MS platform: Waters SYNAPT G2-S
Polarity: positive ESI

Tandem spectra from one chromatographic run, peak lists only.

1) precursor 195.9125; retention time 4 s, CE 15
104.960 100
113.051 61
118.926 56
119.929 53
138.952 42
138.965 47

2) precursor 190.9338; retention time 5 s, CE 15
104.960 75
116.886 100
132.905 80
135.051 95
138.965 80
150.925 75
173.933 100

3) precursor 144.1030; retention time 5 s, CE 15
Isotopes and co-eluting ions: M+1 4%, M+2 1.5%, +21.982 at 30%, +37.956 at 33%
144.080 46
144.098 27
144.102 100

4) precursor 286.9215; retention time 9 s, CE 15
132.907 8
149.904 8
192.872 16
209.874 100
210.871 9
210.880 8
211.871 20
211.890 11
212.869 5
227.886 47
229.893 15
245.892 12
250.900 5
258.043 5

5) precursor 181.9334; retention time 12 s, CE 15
100.092 95
101.964 100
124.051 100
154.069 71
156.044 95

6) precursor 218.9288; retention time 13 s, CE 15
116.060 22
118.916 18
118.921 100
132.906 31
133.915 22
136.021 38
136.923 17
136.931 65
139.928 23
149.931 52
151.923 16
176.120 37

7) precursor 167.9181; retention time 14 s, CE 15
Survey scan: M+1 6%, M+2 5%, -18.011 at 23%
108.069 84
112.956 68
122.096 100

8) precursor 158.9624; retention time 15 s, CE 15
116.968 61
131.081 96
133.065 83
148.131 100

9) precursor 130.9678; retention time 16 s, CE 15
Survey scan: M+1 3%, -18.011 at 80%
118.180 100

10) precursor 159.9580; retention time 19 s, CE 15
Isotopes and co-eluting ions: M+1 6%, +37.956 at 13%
125.634 96
128.385 100

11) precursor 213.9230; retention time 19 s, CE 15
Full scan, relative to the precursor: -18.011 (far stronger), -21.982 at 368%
132.906 58
137.180 48
139.866 100
150.916 79
172.911 42

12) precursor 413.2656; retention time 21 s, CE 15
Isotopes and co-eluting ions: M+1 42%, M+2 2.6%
154.951 78
229.916 51
249.187 85
265.824 42
267.847 69
284.299 80
293.833 100
309.837 42
314.991 47
318.293 58
326.861 80
351.021 73
355.758 45
357.822 40

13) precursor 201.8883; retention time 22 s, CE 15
133.164 100
149.911 56
159.998 58
163.060 33
167.921 48

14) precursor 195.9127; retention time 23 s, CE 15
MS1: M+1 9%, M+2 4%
136.930 93
138.965 73
152.905 100
156.963 47

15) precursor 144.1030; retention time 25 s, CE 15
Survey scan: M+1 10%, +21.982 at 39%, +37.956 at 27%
110.963 11
144.102 100

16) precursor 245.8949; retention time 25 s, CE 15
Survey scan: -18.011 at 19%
132.906 57
144.869 10
148.920 9
149.908 100
156.894 15
165.924 17
166.933 38
167.914 8
167.920 13
185.926 15
188.938 8
189.876 10
199.871 27
216.933 8

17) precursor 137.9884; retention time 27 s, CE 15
106.349 89
124.074 100

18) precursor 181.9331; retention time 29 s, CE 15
105.961 64
143.987 35
155.974 40
162.823 100
163.063 32

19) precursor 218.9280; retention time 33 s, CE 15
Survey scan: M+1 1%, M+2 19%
108.962 100
108.965 57
109.963 31
110.960 21
126.970 29
138.974 45
139.935 33
154.969 31
163.964 18
182.962 58
183.964 28
183.969 19
184.956 21
184.963 27

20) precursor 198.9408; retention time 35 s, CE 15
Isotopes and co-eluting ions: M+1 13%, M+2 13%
108.965 100
110.959 29
113.117 47
120.948 21
122.947 19
124.941 71
136.927 21
140.920 32
150.035 32
155.055 29
156.966 21
172.942 25
186.037 24
191.779 27

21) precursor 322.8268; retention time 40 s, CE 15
110.071 27
142.950 13
145.045 15
147.136 32
148.025 35
160.960 16
164.931 65
180.895 15
180.903 100
186.913 29
193.020 22
196.875 66
196.882 17
202.884 46

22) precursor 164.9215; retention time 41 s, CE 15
114.327 100
127.692 79

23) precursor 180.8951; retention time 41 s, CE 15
106.012 63
110.057 80
110.300 100
136.073 43

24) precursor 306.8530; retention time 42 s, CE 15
107.015 60
112.088 83
114.005 70
136.048 88
136.935 80
152.012 61
166.086 100
166.092 61
176.041 53
180.087 93
187.976 52
196.055 53
249.993 53
291.066 57

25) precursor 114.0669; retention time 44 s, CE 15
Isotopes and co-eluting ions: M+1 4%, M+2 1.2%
114.064 21
114.068 100

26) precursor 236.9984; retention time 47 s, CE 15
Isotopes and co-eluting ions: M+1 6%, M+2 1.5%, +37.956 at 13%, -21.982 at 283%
110.061 41
114.003 35
124.041 37
126.104 28
128.110 100
129.959 74
150.102 32
152.108 37
156.050 33
168.100 48
178.103 76
179.135 58
196.096 60
234.131 32

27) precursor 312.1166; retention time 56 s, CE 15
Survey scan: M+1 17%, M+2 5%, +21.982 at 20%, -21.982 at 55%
120.011 37
120.084 19
120.990 33
187.003 29
195.037 19
197.089 44
197.093 24
207.093 19
213.051 100
213.976 23
214.054 27
221.044 31
296.095 19
312.118 25

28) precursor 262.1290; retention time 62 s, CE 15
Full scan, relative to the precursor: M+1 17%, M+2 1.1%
113.941 21
119.049 38
136.076 100
144.103 32
147.055 23
152.073 19
154.010 19
171.078 15
172.042 20
173.084 16
193.061 16
205.979 15
218.063 18
262.129 18

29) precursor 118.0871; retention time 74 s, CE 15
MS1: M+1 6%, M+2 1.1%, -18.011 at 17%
103.055 100
118.087 48

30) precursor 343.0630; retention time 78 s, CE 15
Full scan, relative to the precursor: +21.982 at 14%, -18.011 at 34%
140.021 60
162.835 69
167.017 81
167.077 100
167.914 69
169.050 58
176.042 65
179.118 63
180.979 63
189.001 56
209.026 60
265.057 83
271.014 56
343.060 60

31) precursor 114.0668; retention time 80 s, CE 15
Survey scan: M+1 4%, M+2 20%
100.239 100
114.064 43

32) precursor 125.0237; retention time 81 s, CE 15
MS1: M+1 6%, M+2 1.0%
125.024 73
125.062 100

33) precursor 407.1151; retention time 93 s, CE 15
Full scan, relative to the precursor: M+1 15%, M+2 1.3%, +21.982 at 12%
129.103 18
131.064 16
136.087 13
136.933 15
145.966 13
150.913 15
172.015 17
180.055 21
231.087 100
234.075 15
274.052 32
288.003 15
347.819 13
407.117 37

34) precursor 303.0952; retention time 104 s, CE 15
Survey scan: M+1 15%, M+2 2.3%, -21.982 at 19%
114.067 17
125.987 18
127.037 35
127.057 16
141.060 13
151.976 18
155.021 14
156.082 28
173.045 100
174.049 16
184.108 13
201.125 28
303.093 19
303.099 13

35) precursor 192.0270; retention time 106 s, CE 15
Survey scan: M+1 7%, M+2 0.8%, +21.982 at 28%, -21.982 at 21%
104.049 14
117.059 8
118.065 16
121.030 18
122.059 8
123.067 9
124.052 47
132.045 10
138.067 10
146.061 100
149.047 69
150.057 12
174.055 11
179.081 11

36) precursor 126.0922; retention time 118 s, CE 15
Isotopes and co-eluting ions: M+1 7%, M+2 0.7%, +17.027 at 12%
103.056 100

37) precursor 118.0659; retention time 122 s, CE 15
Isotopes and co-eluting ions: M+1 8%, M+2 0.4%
103.056 100

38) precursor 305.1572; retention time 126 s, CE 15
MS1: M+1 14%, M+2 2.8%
100.079 59
109.065 82
121.070 54
122.062 58
130.066 67
131.061 73
154.068 98
161.083 57
193.083 52
196.096 56
204.099 55
210.112 53
242.122 100
244.136 56

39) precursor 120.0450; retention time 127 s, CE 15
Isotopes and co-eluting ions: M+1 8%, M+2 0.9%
103.056 54
106.080 66
120.045 100

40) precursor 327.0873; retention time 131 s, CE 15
106.066 4
112.077 4
121.103 4
134.062 7
140.108 27
141.112 3
152.071 39
162.114 12
165.025 4
167.073 3
168.102 100
169.107 16
186.111 8
186.119 3

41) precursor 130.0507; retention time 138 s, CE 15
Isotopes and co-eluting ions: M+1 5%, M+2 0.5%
105.068 40
130.047 58
130.052 100

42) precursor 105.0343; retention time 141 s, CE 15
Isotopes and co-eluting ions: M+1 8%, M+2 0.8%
105.035 100

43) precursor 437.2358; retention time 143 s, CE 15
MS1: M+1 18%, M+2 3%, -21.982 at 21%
174.023 35
186.994 12
194.020 11
218.015 12
260.096 13
261.108 12
263.087 11
265.107 17
265.137 12
265.144 24
297.123 12
315.132 18
397.074 19
437.235 100

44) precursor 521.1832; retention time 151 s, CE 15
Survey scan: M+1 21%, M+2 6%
131.087 4
147.044 14
148.048 4
161.059 5
213.094 6
251.110 4
329.176 3
340.979 3
345.151 100
346.157 8
347.160 4
347.201 4
367.114 4
521.184 7

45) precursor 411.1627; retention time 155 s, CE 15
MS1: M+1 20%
127.008 20
136.063 6
153.024 49
171.034 10
225.101 7
235.095 32
235.132 13
237.076 20
237.114 6
239.122 5
241.075 100
242.077 10
259.086 9
273.032 5

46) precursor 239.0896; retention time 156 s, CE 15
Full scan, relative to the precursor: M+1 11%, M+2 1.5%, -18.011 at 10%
109.981 88
111.100 57
117.069 61
126.005 63
131.837 54
136.036 55
138.118 75
141.074 100
147.038 86
151.045 53
151.991 99
193.087 65
198.081 56
199.977 61

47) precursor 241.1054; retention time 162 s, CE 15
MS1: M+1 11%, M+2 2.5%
116.052 90
117.059 77
120.036 73
121.013 65
121.064 88
132.082 90
137.978 65
152.907 62
157.084 65
163.008 65
170.062 62
181.991 100
184.988 73
185.063 65

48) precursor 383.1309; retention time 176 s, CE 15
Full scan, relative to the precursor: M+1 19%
123.045 10
145.028 17
145.033 8
149.062 8
149.098 7
153.019 100
177.055 62
178.060 12
179.034 12
180.041 7
191.071 8
209.116 8
303.086 37
304.089 8

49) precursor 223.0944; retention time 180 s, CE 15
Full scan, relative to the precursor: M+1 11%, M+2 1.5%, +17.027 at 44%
106.068 92
107.090 52
109.053 89
119.078 84
124.956 100
131.058 65
147.069 68
151.054 68
153.020 60
153.055 74
161.095 65
166.070 79
205.087 60
206.153 65

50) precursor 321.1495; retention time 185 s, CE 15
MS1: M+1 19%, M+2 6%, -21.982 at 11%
120.051 38
120.998 43
125.964 40
132.101 41
153.026 52
166.006 52
173.094 51
185.066 42
193.083 39
214.110 42
226.105 100
245.056 51
267.141 60
303.076 40

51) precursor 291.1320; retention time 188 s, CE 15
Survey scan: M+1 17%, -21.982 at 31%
103.054 35
105.998 42
126.048 34
127.053 55
130.063 44
137.965 32
143.075 52
144.081 39
151.049 55
159.079 37
167.038 37
167.084 34
168.070 35
291.134 100

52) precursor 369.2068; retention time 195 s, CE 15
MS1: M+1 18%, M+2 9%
107.051 11
156.048 10
175.071 10
188.044 8
189.036 9
198.024 8
215.106 8
228.829 9
237.068 9
258.040 15
290.094 10
298.173 9
351.144 9
369.207 100

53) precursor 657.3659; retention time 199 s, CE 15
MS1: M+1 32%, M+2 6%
154.025 2
176.077 3
178.063 2
227.115 2
243.842 9
366.736 2
368.933 2
438.277 2
476.246 2
495.118 2
553.817 2
605.503 2
632.099 2
657.367 100

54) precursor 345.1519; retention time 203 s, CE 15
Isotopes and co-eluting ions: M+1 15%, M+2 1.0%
121.103 37
153.070 23
154.161 19
170.975 21
182.048 17
190.006 18
221.097 19
227.885 21
233.068 17
243.080 31
265.033 19
293.188 21
324.685 17
345.151 100

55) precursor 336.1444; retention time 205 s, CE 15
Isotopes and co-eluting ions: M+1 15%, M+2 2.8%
105.070 75
119.088 58
161.069 50
161.136 58
163.003 57
171.863 75
175.040 74
184.071 57
188.027 100
193.055 50
215.045 54
219.031 49
237.037 50
291.205 54

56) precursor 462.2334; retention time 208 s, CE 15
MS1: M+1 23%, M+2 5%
144.102 13
146.068 8
193.055 17
210.103 9
227.126 9
265.042 12
286.201 40
287.123 8
287.206 10
320.136 7
320.958 9
431.196 7
444.218 19
462.232 100

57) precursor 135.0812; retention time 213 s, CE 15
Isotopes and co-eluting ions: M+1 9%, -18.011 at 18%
116.281 100

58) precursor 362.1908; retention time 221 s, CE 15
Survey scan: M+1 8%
117.069 45
130.064 46
161.027 45
169.953 45
189.023 56
197.096 60
205.022 71
233.087 47
241.060 56
244.101 71
261.079 100
304.894 53
305.132 47
323.082 66

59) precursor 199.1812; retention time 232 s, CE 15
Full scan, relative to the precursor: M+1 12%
115.055 63
115.110 40
127.051 48
145.086 49
148.020 65
150.058 38
155.087 96
156.967 48
160.075 48
172.074 54
174.095 40
182.079 100
191.084 42
191.816 40

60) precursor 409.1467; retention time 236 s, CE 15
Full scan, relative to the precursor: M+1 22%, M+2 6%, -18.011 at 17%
120.021 18
126.946 15
135.049 19
159.070 18
182.101 18
200.025 38
203.039 18
233.115 100
235.097 19
251.003 24
251.128 19
328.996 21
383.412 25
393.230 18

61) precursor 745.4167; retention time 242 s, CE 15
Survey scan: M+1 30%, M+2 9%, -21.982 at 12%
254.916 9
266.057 8
316.195 7
369.150 11
420.018 7
431.098 8
494.089 8
516.012 13
600.097 7
638.022 13
638.892 13
653.954 7
694.269 14
745.417 100

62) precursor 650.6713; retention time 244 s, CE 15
126.056 20
145.995 36
336.176 21
365.163 21
409.222 22
476.254 27
530.923 22
548.983 35
586.961 26
633.793 25
639.334 69
645.014 21
647.154 23
650.674 100

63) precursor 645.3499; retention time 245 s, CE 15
210.234 32
238.001 24
282.039 41
336.068 20
337.076 27
399.230 29
408.231 23
467.287 82
478.513 43
506.317 23
517.732 100
534.815 83
639.675 49
645.341 76

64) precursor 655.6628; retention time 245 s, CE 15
158.093 67
229.044 67
291.129 61
325.026 89
449.185 72
463.172 71
480.125 82
505.978 64
540.845 90
541.974 100
622.758 66
627.645 75
631.277 77
631.721 71

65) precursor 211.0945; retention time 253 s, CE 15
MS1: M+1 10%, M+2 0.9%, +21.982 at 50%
105.070 47
116.953 78
119.068 67
122.970 38
131.063 50
137.975 86
144.058 45
146.109 67
149.904 93
152.113 59
157.018 50
158.097 100
175.103 76
209.084 57

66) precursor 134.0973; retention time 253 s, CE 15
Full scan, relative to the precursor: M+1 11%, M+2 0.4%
118.078 100

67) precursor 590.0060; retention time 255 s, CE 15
107.083 54
115.088 38
136.040 30
159.112 100
190.040 28
244.087 47
252.051 40
270.064 41
391.130 50
462.355 28
497.857 33
527.176 38
541.294 37
543.311 33

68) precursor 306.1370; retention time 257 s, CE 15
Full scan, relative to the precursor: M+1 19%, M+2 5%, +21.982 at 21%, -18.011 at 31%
108.043 39
111.962 69
119.089 69
120.981 41
124.008 76
131.087 90
135.119 100
158.101 42
176.070 49
178.003 41
181.074 51
217.082 46
266.871 45
292.081 49

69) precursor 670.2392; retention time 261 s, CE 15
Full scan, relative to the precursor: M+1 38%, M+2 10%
140.987 9
154.020 22
155.998 10
210.007 36
235.065 22
239.084 25
280.086 100
281.094 47
293.147 16
298.099 61
342.087 22
356.103 9
384.109 9
410.110 11

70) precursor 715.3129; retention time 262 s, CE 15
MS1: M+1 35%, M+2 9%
153.061 18
169.058 13
207.107 17
251.097 62
265.122 52
269.106 75
270.109 13
309.111 17
339.110 22
427.127 42
428.132 15
445.139 54
477.262 20
539.263 100

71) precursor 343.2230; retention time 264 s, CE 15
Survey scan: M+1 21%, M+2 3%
112.116 21
132.904 17
133.983 19
140.108 15
141.020 13
144.100 17
182.122 19
197.134 13
218.081 22
257.966 23
280.043 19
307.688 16
323.925 17
343.221 100

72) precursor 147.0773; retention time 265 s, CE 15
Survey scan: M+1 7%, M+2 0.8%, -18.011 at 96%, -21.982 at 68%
119.087 100

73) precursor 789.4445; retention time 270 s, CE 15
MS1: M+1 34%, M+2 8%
139.009 8
207.107 16
251.037 8
269.105 100
269.112 35
385.116 7
391.138 28
439.239 15
445.132 37
445.142 34
615.261 19
615.270 33
744.664 7
789.445 54

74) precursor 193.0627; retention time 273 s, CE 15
107.085 35
115.055 31
123.043 19
135.042 22
136.081 30
152.984 22
154.077 25
160.040 72
163.075 27
165.066 35
165.071 100
176.145 42
179.082 41
181.065 29

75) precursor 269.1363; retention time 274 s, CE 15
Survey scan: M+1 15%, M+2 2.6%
125.099 57
127.850 37
127.981 35
130.049 54
132.054 37
142.080 46
148.992 61
160.936 38
166.933 42
170.062 74
174.137 38
178.100 41
179.072 100
214.054 35

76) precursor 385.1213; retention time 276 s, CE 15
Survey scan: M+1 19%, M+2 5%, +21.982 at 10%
107.086 46
129.067 62
131.051 44
145.101 44
146.190 53
149.134 100
161.061 43
169.018 41
172.032 46
206.086 47
216.103 62
222.980 84
321.781 68
322.099 50

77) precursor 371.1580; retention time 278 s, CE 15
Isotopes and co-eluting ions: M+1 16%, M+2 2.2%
107.088 40
135.115 37
171.117 100
182.102 49
206.155 55
210.094 75
212.015 41
213.080 44
216.139 41
235.138 42
242.999 42
243.031 55
257.111 45
295.163 71

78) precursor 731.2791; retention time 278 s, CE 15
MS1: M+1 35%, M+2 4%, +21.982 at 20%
126.970 18
165.017 100
201.171 17
207.992 16
251.960 18
268.085 26
303.082 23
315.085 40
315.094 23
327.144 17
341.325 19
372.104 15
517.042 22
602.133 16

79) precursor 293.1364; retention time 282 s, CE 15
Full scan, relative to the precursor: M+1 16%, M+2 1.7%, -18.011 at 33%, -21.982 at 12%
105.071 60
134.975 52
143.945 54
158.933 69
161.026 56
165.024 65
169.031 100
176.968 67
183.091 52
185.064 50
189.128 52
213.970 52
222.223 63
293.134 87

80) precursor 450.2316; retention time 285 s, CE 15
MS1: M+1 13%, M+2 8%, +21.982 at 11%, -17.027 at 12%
113.980 52
159.115 88
175.086 52
189.017 68
277.180 60
283.082 72
309.091 100
311.202 71
327.068 69
337.205 60
352.199 65
395.111 71
407.160 81
408.172 57

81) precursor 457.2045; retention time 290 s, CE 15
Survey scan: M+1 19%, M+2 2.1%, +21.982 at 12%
110.955 3
140.073 4
147.996 3
224.047 5
234.091 3
281.172 100
282.050 3
282.175 4
295.962 3
313.070 3
327.791 3
391.141 11
392.137 5
399.165 3

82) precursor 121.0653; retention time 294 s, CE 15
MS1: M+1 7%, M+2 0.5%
108.058 100

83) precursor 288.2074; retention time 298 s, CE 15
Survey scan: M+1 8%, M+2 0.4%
109.067 20
119.085 28
130.083 16
143.088 20
144.101 73
145.106 100
146.107 27
156.096 22
195.123 19
209.921 16
210.875 27
228.131 49
246.116 16
288.212 25

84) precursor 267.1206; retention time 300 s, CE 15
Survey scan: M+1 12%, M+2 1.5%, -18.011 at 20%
114.917 7
115.053 12
128.062 6
130.052 7
150.986 6
153.919 6
165.057 6
176.989 6
184.974 6
204.999 6
207.084 9
220.001 6
240.079 7
267.120 100

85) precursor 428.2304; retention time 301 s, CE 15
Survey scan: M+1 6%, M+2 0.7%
181.054 2
232.012 2
252.054 2
255.104 4
255.148 4
255.159 8
255.164 5
260.902 3
261.885 2
275.972 2
278.959 3
345.153 2
391.132 2
428.229 100

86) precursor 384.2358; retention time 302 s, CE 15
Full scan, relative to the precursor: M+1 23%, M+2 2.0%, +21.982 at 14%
136.087 55
161.097 100
163.107 55
165.022 53
173.999 57
182.076 83
196.231 57
235.873 78
288.191 50
298.805 50
303.025 62
305.101 50
341.029 68
342.124 68

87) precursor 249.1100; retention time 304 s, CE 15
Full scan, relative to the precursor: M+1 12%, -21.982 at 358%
132.904 61
133.912 13
143.087 8
149.908 100
150.917 24
167.917 16
167.922 10
168.930 8
172.922 17
182.235 10
185.925 9
188.107 9
190.934 10
208.949 8

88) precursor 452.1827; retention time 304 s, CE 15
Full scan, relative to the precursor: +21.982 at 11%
105.072 8
115.056 15
133.067 12
134.068 8
161.059 17
189.055 73
190.058 37
190.063 20
191.060 11
205.087 8
274.145 26
275.147 100
276.154 20
277.183 10

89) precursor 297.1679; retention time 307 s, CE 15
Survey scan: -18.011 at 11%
133.983 67
135.045 61
140.917 100
147.013 84
147.046 61
150.915 59
165.021 73
166.933 88
182.993 67
187.994 88
239.092 73
254.125 80
263.145 61
297.168 67

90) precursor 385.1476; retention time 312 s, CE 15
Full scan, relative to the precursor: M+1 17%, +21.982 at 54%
145.057 51
149.131 50
164.087 47
209.117 100
210.122 84
211.930 60
218.004 55
234.089 53
265.016 67
285.821 47
305.381 62
322.723 51
325.106 49
327.812 51

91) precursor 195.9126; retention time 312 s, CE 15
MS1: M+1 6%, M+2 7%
107.087 55
113.967 100
115.938 38
121.952 62
131.005 79
135.027 64
138.952 93
142.948 45
156.976 36
160.993 52
165.074 71
171.029 40
